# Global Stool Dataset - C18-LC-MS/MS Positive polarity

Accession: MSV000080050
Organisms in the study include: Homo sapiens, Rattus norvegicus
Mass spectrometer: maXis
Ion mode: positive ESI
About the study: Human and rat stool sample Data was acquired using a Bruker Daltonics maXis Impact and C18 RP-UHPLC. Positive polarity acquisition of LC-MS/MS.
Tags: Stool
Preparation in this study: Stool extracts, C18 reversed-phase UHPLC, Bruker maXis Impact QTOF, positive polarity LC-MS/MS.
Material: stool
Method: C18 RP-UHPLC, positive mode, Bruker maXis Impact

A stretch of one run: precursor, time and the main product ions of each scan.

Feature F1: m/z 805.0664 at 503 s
strong (>30%): 415.2814 413.2655
medium (5-30%): 357.2782 414.2681 416.2843 433.2921 358.2822
weak (<5%): 608.4196 608.9179 431.2439

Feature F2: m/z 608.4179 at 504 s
strong (>30%): 357.2774 449.2546
medium (5-30%): 358.2802 431.2452 447.2400 467.2659 429.2299 413.2381 450.2580 195.1372

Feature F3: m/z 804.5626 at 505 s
strong (>30%): 415.2813 413.2650
medium (5-30%): 357.2776 416.2848 414.2693 433.2905 358.2814
weak (<5%): 608.4192 608.9179 449.2548

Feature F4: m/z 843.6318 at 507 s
strong (>30%): 397.3083 415.3195
medium (5-30%): 398.3129 416.3238 357.2778 311.2577 452.2754 449.2849 365.3189 399.3124

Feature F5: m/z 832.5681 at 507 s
strong (>30%): 299.2569 440.2750
medium (5-30%): 422.2639 300.2614 365.3202 441.2790 383.3283 357.2778 379.2220 443.3108

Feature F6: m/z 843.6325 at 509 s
strong (>30%): 397.3095 415.3191
medium (5-30%): 398.3119 357.2779 416.3232 413.3038 395.2923
weak (<5%): 449.2858 396.2955 399.3159

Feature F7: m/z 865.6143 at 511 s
strong (>30%): 473.3228 474.3260
medium (5-30%): 471.3094 475.3112
weak (<5%): 472.3136 398.3105 476.3181 473.2322 357.2769 397.3076

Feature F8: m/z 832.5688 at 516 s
strong (>30%): 299.2574 440.2755
medium (5-30%): 422.2643 441.2782 300.2598 268.2636 216.0619 379.2262 423.2706
weak (<5%): 358.2843

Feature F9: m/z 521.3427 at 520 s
strong (>30%): 184.0728 519.3273 521.3500 263.1595 249.1848 201.1319
medium (5-30%): 205.1573 237.1163 501.3118 279.1519

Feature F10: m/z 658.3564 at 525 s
strong (>30%): 658.3567 528.2913 500.2874 630.3470 285.1337
medium (5-30%): 501.2921 529.2969 434.1906 304.1331 178.0758

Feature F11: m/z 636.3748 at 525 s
strong (>30%): 235.0972 207.0909
medium (5-30%): 237.1125 236.1004 435.2402 506.3103 436.2407 208.0969 180.0805 418.2248

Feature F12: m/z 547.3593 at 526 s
strong (>30%): 547.3585 545.3433
medium (5-30%): 529.3392 277.2185 154.0852 247.1692 289.1820 142.9370 133.0974 112.0735

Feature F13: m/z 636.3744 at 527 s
strong (>30%): 235.0969 207.0904
medium (5-30%): 237.1120 180.0803 506.3144 208.0916 236.0979 507.3145 435.2425 436.2439

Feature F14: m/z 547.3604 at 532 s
strong (>30%): 547.3572 545.3442
medium (5-30%): 246.1285 152.0672 529.3497 307.1848 259.1186 526.3221 133.1026 214.1014

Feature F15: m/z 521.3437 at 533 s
strong (>30%): 184.0722 521.3434 519.3271
medium (5-30%): 104.1055 245.1516 233.1084 221.1525 145.1003 193.0847 369.2348

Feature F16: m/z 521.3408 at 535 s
strong (>30%): 521.3440 184.0748 207.0899 519.3267 319.1562 235.0990 159.1145 161.1357
medium (5-30%): 236.1010 165.0920

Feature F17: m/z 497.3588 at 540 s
strong (>30%): 497.3567 313.2720 184.0730 95.0833 201.1644 133.1021 177.1626 121.1037
medium (5-30%): 119.0859 259.1674

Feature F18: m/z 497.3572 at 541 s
strong (>30%): 497.3567 421.3466
medium (5-30%): 313.2704 149.1326 119.0844 165.0905 184.0738 121.1014 161.1328 159.1145

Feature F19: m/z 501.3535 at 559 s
strong (>30%): 501.3525
medium (5-30%): 499.3752 301.1581 262.1516 145.1034
weak (<5%): 131.0904 197.1922 193.1638 167.1005 349.1846

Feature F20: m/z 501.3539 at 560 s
strong (>30%): 501.3524
medium (5-30%): 499.3751 499.3020 261.1470 263.1595
weak (<5%): 337.2605 95.0873 498.3596 469.3585 445.2524

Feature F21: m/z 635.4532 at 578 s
strong (>30%): 355.2155 337.2032
medium (5-30%): 344.2552 261.0962 317.2085 243.0828 356.2157 635.4569 338.2086 339.1971

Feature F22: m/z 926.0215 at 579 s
strong (>30%): 371.1370 484.2198 171.1125 597.3049 668.3376 485.2212 647.2703 456.2256 343.1426
medium (5-30%): 739.3739

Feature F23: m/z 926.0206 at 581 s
strong (>30%): 647.2714 484.2259 371.1358 171.1121 597.3015 629.2586 648.2715 359.2227 668.3389 456.2227

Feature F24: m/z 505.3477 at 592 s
strong (>30%): 503.3354 505.3503 433.2622 451.2709 415.2501 502.3611 107.0826
medium (5-30%): 452.2768 487.3363 131.0832

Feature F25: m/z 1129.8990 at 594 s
strong (>30%): 359.2942
medium (5-30%): 360.2972 341.2832 323.2718
weak (<5%): 195.1381 342.2861 209.1514 249.1838 163.1479 169.1213

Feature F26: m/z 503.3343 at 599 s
strong (>30%): 503.3322 433.2634 451.2729 415.2522 501.3504
medium (5-30%): 397.2375 501.3174 261.1454 452.2843 267.2089

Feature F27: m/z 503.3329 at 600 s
strong (>30%): 503.3320 451.2726 433.2589
medium (5-30%): 501.3224 452.2741 397.2368 485.3176 415.2536 416.2558 161.1293

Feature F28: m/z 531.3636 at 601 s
strong (>30%): 531.3640 529.3495
medium (5-30%): 307.1881 166.0919 149.0976 315.2287 145.1002 379.2271 413.2698 514.3636

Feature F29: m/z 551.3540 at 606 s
strong (>30%): 551.3536
medium (5-30%): 301.1403 449.2292 549.3766 327.2610 279.2400 165.1277 161.1331 221.1579 297.1689

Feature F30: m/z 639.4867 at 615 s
strong (>30%): 339.2198 357.2299 375.2401 321.2104
medium (5-30%): 346.2704 639.4843 340.2222 358.2326 319.2220 322.2170

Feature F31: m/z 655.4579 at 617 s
strong (>30%): 355.1931 337.1819
medium (5-30%): 356.1952 338.1844 353.2010 357.1956 655.4585 339.1827 335.1694 354.1930

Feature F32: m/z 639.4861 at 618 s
strong (>30%): 357.2299 339.2197 375.2421 321.2087
medium (5-30%): 639.4872 340.2221 358.2345 319.2242 359.2386 346.2686

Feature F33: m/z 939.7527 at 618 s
strong (>30%): 639.4864 357.2309 640.4901
medium (5-30%): 339.2200 375.2420 358.2349 641.4907
weak (<5%): 340.2228 376.2428 637.4728

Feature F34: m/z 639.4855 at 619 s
strong (>30%): 339.2199 357.2299 375.2427
medium (5-30%): 321.2084 340.2223 639.4797 358.2351 322.2131 346.2730
weak (<5%): 343.2126

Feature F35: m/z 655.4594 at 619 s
strong (>30%): 355.1919 337.1811
medium (5-30%): 356.1967 338.1839 353.1971 335.1725 339.1832 357.1949 354.1956 336.1835

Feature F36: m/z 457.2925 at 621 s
strong (>30%): 165.0906 457.2910
medium (5-30%): 339.2235 107.0857 161.1345 175.1385 245.1506 357.2268 455.3161 119.0885

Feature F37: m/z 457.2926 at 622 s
strong (>30%): 165.0911 457.2896
medium (5-30%): 166.0922 357.2305 135.1169 109.1001 339.2249 340.2268 203.1694 355.1927

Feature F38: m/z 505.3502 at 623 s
strong (>30%): 505.3498 503.3346
medium (5-30%): 279.1608 251.1936 146.1009 347.1969 487.3505 237.1837 171.1070 166.0898

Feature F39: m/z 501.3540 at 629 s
strong (>30%): 501.3539
weak (<5%): 499.3442 267.2120 312.1218 221.1623 133.1018 163.1414 191.0643 159.1169 263.1516

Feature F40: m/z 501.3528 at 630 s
strong (>30%): 501.3542
medium (5-30%): 499.3644 279.1509 454.0599 280.1440 411.3120 499.3273 133.0841 498.3572
weak (<5%): 233.0715

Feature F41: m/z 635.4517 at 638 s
strong (>30%): 355.2161 337.2011 321.2390
medium (5-30%): 337.1123 356.2122 335.1258 633.3939 373.2275 327.2287 305.1584

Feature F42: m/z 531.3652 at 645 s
strong (>30%): 531.3672
medium (5-30%): 529.3486 515.3832 151.1263 289.1831 309.1880 135.1166 178.1061 309.1091 485.4146

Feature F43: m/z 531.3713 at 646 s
strong (>30%): 531.3697 529.3489
medium (5-30%): 151.0765 275.2124 235.1309 207.0922 133.0614 290.2514 241.0441 321.2426

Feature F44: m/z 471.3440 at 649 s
strong (>30%): 471.3447 469.3435
medium (5-30%): 115.0389 355.2194 235.0729 327.1571 337.2063 298.0959 131.1191 295.6779

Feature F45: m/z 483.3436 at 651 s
strong (>30%): 483.3443 397.2713 319.2560
medium (5-30%): 481.3668 191.0692 139.1107 223.1716 145.1018 161.1305 189.1733

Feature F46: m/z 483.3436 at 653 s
strong (>30%): 483.3429 109.1004 217.1634
medium (5-30%): 135.1154 481.3688 243.1750 119.0851 121.1029 207.1765 178.1753

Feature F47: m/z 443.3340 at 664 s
strong (>30%): 443.3341
medium (5-30%): 165.0878 191.1054 219.0243 217.1192 315.0150 112.0334 135.1171 400.1934 159.1145

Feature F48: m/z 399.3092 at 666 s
strong (>30%): 399.3058
medium (5-30%): 209.0677 291.1189 348.4236 109.0638 209.1741 163.0806 363.2948 140.1089 159.1171

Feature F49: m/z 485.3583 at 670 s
strong (>30%): 485.3596
medium (5-30%): 483.3356 483.3688 205.0824 104.0575 366.2477 91.9495 209.0304 381.2570 119.0819

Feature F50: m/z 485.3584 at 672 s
strong (>30%): 485.3575
medium (5-30%): 244.1351 169.1003 235.1713 159.1146 237.1865 107.0965 345.8127 295.1414 317.1781

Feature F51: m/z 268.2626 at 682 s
strong (>30%): 268.2628
medium (5-30%): 161.1293 239.1407 107.0862 161.0915 213.1254 131.0831 121.1012 140.1089 163.0197

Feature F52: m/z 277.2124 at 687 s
strong (>30%): 149.0229
medium (5-30%): 158.0932 215.0623 255.1220 137.1320 234.1334 121.0280 258.2107 109.1032 134.0606

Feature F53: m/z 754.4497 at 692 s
strong (>30%): 726.4431 754.4482 596.3767 597.3818 727.4417
medium (5-30%): 319.2259 625.3950 285.1355 271.1322 568.3703

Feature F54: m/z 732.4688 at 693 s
strong (>30%): 235.0966 237.1124 207.0909 531.3321
medium (5-30%): 236.1028 602.4072 277.2095 532.3320 485.3172 295.2210

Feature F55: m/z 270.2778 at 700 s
strong (>30%): 270.2795
medium (5-30%): 258.1955 201.1600 121.0985 163.1120 145.0992 159.1126 217.1564 104.1081 143.0857

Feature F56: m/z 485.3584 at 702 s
strong (>30%): 485.3582 321.2754
medium (5-30%): 327.2236 123.1196 322.2828 322.2068 159.1195 468.2975 339.2349 195.0301

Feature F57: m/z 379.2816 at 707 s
strong (>30%): 379.2782
medium (5-30%): 307.2827 306.2773 186.9922 167.0334 335.1603 336.1754 148.9883 211.0254 337.2057

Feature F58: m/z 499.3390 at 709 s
strong (>30%): 499.3382 140.0678
medium (5-30%): 289.1447 216.1859 220.0639 116.0708 154.0504 218.2365 142.9501 141.0677

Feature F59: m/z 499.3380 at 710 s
strong (>30%): 499.3374
medium (5-30%): 140.0683 181.0603 496.9254 218.1574 434.8893 208.1318 121.0092 149.0223 229.0833

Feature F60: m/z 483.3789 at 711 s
strong (>30%): 483.3805
medium (5-30%): 481.3592 321.2681 337.2061 271.2268 155.0117 453.3710 454.3774 304.3191 417.2191

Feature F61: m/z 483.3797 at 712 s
strong (>30%): 483.3786
medium (5-30%): 453.3629 481.3642 303.2277 140.0675 321.2714 227.0420 452.3549 290.0650 145.1077

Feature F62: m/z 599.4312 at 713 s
strong (>30%): 337.2035 140.0678 319.1934
medium (5-30%): 338.2082 355.2208 315.2515 320.2014 188.8698 587.1342 275.2056

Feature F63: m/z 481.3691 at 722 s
strong (>30%): 481.3648 147.1141 338.1926 202.0488 207.1723 150.0944
medium (5-30%): 150.0555 188.9902 211.0036 463.3430

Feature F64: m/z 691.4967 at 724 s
strong (>30%): 691.4950
medium (5-30%): 689.4906 142.8895 485.3552 400.2970 325.1357 393.1981 323.2282 352.1884 458.2845

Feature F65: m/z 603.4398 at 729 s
strong (>30%): 603.4410 140.0673
medium (5-30%): 301.1427 109.1017 485.3679 298.2087 325.2072 209.1326 349.2660 452.7226

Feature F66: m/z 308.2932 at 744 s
strong (>30%): 308.2938 252.2295
medium (5-30%): 95.0839 193.1221 154.1210 121.1052 107.0834 306.2800 112.0755 235.2067

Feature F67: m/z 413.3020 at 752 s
strong (>30%): 413.3015
medium (5-30%): 189.0065 301.1374 111.0792 295.2781 337.1771 194.9248 347.0040 375.2494 158.0883

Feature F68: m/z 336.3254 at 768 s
strong (>30%): 336.3232
medium (5-30%): 140.1073 294.2744 128.1052 95.0819 189.1650 151.1475 199.0003 214.9020 126.0907

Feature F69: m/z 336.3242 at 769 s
strong (>30%): 336.3250
medium (5-30%): 133.1033 95.0838 98.0968 238.2160 137.1273 252.2269 63.9576 189.0583 245.2242

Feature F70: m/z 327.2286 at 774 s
strong (>30%): 327.2290
medium (5-30%): 210.8822 165.1149 155.8717 233.9039 325.2047 130.9988 178.0885 216.8909 184.0656

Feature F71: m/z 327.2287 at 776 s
strong (>30%): 327.2278
medium (5-30%): 192.8737 222.8640 325.2151 288.1352 95.1020 198.0900 291.1866 243.8861 115.9613

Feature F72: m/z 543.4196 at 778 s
strong (>30%): 543.4174
medium (5-30%): 201.2132 357.1708 224.8906 271.1154 541.4005 541.4920 397.7715 294.0359 139.9771

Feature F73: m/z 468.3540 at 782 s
strong (>30%): 468.3572 186.0623
medium (5-30%): 305.2798 466.5250 135.0774 185.0121 169.0278 170.9949 339.1796 129.8547

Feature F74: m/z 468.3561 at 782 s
strong (>30%): 468.3571 186.0618
medium (5-30%): 305.2784 466.5305 270.1574 348.1303 124.0898 242.1376 201.1286 235.0788

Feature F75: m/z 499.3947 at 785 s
strong (>30%): 499.3928
medium (5-30%): 239.1466 357.2346 195.0273 289.9532 211.0814 250.0828 335.1432 133.9295 417.2879

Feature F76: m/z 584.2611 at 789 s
strong (>30%): 299.1384
medium (5-30%): 300.1418 286.1295 301.1535 584.2618
weak (<5%): 227.1182 287.1325 297.1217 269.1029 271.1409

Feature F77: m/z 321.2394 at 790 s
strong (>30%): 107.0854 145.1052 85.8794 242.1065 219.8634 162.1349 105.0696 219.0977 196.1670 91.0501

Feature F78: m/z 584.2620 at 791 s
strong (>30%): 299.1382
medium (5-30%): 300.1399 286.1298 301.1507 287.1342 297.1243
weak (<5%): 584.2597 271.1075 227.1187 540.2621

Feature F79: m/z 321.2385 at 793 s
strong (>30%): 138.0912 140.1041 173.1016 233.8248 97.0653 183.1336 108.9163 124.0942 245.1948 159.0844

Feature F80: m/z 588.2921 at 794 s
strong (>30%): 301.1539
medium (5-30%): 288.1464 302.1562 299.1379 289.1476
weak (<5%): 300.1427 273.1218 588.2888 273.1619 303.1570

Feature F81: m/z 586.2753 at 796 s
strong (>30%): 301.1543
medium (5-30%): 288.1459 302.1559 299.1383
weak (<5%): 273.1221 289.1508 464.2159 273.1582 300.1405 286.1298

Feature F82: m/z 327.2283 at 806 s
strong (>30%): 327.2280
medium (5-30%): 149.1266 256.2617 284.2939 135.1144 222.8699 181.1378 235.8963 97.0660 238.8823

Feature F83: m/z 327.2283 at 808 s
strong (>30%): 327.2286
medium (5-30%): 325.2119 165.1109 215.8922 210.8879 115.9616 228.8987 238.8723 233.8947 261.8898

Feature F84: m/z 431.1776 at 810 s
strong (>30%): 431.1794
medium (5-30%): 151.0766 165.0904 429.3205 197.0172 330.1113 172.0310 187.1200 404.2875 349.1805

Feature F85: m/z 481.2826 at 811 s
strong (>30%): 481.2819
medium (5-30%): 479.3286 343.2161 169.0330 156.1075 201.0383 271.1154 221.7775 370.1491 231.0771

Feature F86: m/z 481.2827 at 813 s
strong (>30%): 481.2829
medium (5-30%): 479.3633 441.3711 169.0743 388.2433 165.1302 412.0702 359.2209 375.0757 217.0840

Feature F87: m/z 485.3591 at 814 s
strong (>30%): 485.3573
medium (5-30%): 483.3639 390.1255 268.3047 194.0347 247.1272 111.0781 136.9760 230.8978 133.0703

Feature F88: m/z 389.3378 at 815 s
strong (>30%): 149.0227
medium (5-30%): 389.3366 197.1287 105.0696 370.4091 297.0839 175.1132 387.2700 341.1668 387.3234

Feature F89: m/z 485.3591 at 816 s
strong (>30%): 485.3598
medium (5-30%): 482.3660
weak (<5%): 483.3030 316.1872 245.1532 438.2904 135.1120 148.1064 437.3670 145.9565

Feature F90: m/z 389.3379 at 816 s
strong (>30%): 149.0227
medium (5-30%): 389.3326 173.1329 225.1648 233.0169 189.0828 351.1921 133.1047 309.2521 137.0016

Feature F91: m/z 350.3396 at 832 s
strong (>30%): 350.3412
medium (5-30%): 121.0982 331.3032 121.0289 245.1876 106.0663 135.1167 160.0737 256.0845 196.1031

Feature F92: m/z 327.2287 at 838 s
strong (>30%): 327.2275
medium (5-30%): 325.2112 215.8890 228.8898 243.8864 245.8845 95.0855 256.8888 165.1148 240.8865

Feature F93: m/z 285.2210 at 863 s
strong (>30%): 210.8836 192.8708 233.9012 220.8688
medium (5-30%): 228.8919 235.8955 232.8651 212.8818 216.8900 115.9632

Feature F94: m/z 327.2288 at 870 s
strong (>30%): 327.2285
medium (5-30%): 325.2138 243.8806 215.8883 217.8919 230.8633 238.8781 232.8567 202.8621 212.8873

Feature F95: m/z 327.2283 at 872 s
strong (>30%): 327.2282
medium (5-30%): 325.2087 115.9623 261.8931 233.8988 220.8688 215.8861 221.8700 222.8645 243.8837

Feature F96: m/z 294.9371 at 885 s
strong (>30%): 117.9585 115.9636
medium (5-30%): 231.9550 229.9583 116.9653 281.1225 247.9715 143.0793 250.1043 118.9632

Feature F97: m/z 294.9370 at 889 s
strong (>30%): 117.9582 115.9638 229.9572
medium (5-30%): 247.9642 133.9729 116.9684 211.9485 231.9515 250.1359 119.9545

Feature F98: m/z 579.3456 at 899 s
strong (>30%): 579.3497
medium (5-30%): 463.3751 505.2370 139.0755 237.0793 437.2926 190.8995 274.1548 342.9759 210.2249

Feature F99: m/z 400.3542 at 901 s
strong (>30%): 400.3560
medium (5-30%): 398.3409 284.2542 191.1080 343.2189 140.0145 341.1335 355.2608 316.9899 124.0830

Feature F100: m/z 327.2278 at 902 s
strong (>30%): 327.2295
medium (5-30%): 215.8898 233.8993 117.9655 325.2134 216.8966 230.8640 98.9629 158.9638 192.8721
